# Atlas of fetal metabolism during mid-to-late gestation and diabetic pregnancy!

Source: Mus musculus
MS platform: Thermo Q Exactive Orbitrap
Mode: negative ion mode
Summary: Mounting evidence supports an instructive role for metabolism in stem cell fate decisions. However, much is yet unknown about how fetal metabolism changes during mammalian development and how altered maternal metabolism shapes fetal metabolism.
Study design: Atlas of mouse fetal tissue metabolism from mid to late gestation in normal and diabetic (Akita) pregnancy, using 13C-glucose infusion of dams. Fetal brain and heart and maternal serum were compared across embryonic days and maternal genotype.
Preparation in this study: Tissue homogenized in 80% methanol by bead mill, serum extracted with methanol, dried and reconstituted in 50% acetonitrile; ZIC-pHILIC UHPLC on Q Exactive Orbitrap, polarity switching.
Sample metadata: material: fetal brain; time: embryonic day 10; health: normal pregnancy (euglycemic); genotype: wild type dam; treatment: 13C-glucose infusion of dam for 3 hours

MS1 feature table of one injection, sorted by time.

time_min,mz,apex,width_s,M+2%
0.43,167.053,2.0e4,27,-
0.49,169.086,8.9e3,51,-
0.61,182.897,9.3e4,34,-
0.61,94.955,1.1e4,65,-
0.66,182.942,1.5e4,34,-
0.66,94.991,1.4e4,24,-
0.72,166.065,1.6e4,65,-
0.78,182.995,2.7e4,58,-
0.83,185.029,2.4e4,34,-
0.83,166.111,2.1e4,34,-
0.83,165.998,2.1e4,21,-
0.94,183.027,5.8e4,17,-
0.94,182.930,4.1e4,38,-
0.94,182.981,1.9e4,48,-
1.00,79.956,3.3e4,24,-
1.00,165.996,2.8e4,65,-
1.11,182.956,8.0e4,65,-
1.11,94.992,1.4e4,20,-
1.11,420.854,8.5e3,65,-
1.11,105.018,8.2e3,51,-
1.17,167.052,1.8e4,14,-
1.17,254.103,8.3e3,44,-
1.23,166.031,3.5e4,34,-
1.23,173.956,1.9e4,68,-
1.29,185.027,3.3e4,47,-
1.44,182.936,1.3e5,31,-
1.49,121.572,1.7e5,14,-
1.53,183.010,1.5e5,22,-
1.62,347.280,1.6e5,22,-
1.62,91.039,1.5e5,28,-
1.62,182.897,1.1e5,46,-
1.62,70.317,1.1e5,23,-
1.72,149.023,1.3e5,17,-
1.72,197.117,1.2e5,20,-
1.72,324.218,1.2e5,23,-
1.77,350.246,1.6e5,14,-
1.77,307.212,1.6e5,14,-
1.77,327.253,1.4e5,14,-
1.77,257.139,1.3e5,20,-
1.77,582.340,9.6e4,20,-
